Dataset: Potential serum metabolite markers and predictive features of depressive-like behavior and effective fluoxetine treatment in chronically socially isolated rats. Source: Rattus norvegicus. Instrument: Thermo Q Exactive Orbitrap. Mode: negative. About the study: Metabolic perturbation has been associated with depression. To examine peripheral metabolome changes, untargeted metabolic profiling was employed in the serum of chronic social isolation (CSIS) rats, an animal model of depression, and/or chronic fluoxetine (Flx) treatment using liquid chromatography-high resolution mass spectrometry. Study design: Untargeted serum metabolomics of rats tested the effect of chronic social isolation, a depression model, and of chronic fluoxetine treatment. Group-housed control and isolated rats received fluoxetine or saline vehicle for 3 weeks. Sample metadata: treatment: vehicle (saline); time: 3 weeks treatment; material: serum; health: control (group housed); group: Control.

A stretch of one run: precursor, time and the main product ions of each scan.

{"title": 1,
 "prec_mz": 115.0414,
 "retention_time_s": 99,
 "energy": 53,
 "peaks": [[115.041, 1000], [97.295, 105], [91.975, 148], [91.430, 116], [87.046, 104], [83.415, 95], [68.484, 109], [55.767, 102]]}

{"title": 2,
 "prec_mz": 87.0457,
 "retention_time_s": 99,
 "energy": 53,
 "peaks": [[87.046, 1000], [69.035, 105], [57.900, 15]]}

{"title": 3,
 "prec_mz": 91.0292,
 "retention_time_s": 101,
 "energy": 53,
 "peaks": [[91.029, 1000], [87.453, 39], [65.687, 44], [57.819, 41], [50.916, 45], [50.854, 34]]}

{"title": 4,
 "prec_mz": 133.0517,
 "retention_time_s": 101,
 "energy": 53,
 "peaks": [[133.052, 1000], [75.009, 556], [72.993, 835]]}

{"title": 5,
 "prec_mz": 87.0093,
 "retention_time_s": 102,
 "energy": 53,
 "peaks": [[87.009, 1000], [70.036, 286], [69.035, 885]]}

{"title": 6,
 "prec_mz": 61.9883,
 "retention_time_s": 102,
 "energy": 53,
 "peaks": [[61.988, 1000]]}

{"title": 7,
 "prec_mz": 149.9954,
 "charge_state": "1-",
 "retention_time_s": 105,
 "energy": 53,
 "peaks": [[132.566, 991], [121.142, 956], [91.974, 979], [84.563, 884], [84.317, 966], [77.085, 1000], [70.571, 913], [55.205, 777]]}

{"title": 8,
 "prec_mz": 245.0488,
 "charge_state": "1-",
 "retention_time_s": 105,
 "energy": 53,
 "peaks": [[245.048, 928], [165.093, 1000], [164.086, 830], [152.824, 114], [149.062, 624], [135.046, 203], [108.023, 631], [91.977, 125], [80.966, 378], [79.958, 901]]}

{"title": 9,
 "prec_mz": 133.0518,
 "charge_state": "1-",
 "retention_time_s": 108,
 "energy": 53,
 "peaks": [[94.128, 346], [91.975, 676], [79.958, 1000], [76.012, 336], [72.993, 486], [66.916, 253]]}

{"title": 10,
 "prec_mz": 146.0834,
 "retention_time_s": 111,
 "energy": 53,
 "peaks": [[138.988, 605], [117.904, 594], [94.072, 582], [91.977, 1000], [91.972, 967], [71.909, 553], [57.043, 592]]}

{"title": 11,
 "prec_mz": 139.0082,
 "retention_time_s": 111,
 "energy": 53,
 "peaks": [[139.008, 185], [96.961, 1000], [79.958, 93]]}

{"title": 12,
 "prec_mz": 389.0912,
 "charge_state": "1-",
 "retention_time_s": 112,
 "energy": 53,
 "peaks": [[389.092, 460], [250.122, 47], [235.097, 158], [218.097, 61], [180.044, 105], [167.036, 67], [152.013, 52], [137.026, 168], [80.966, 161], [79.958, 1000]]}
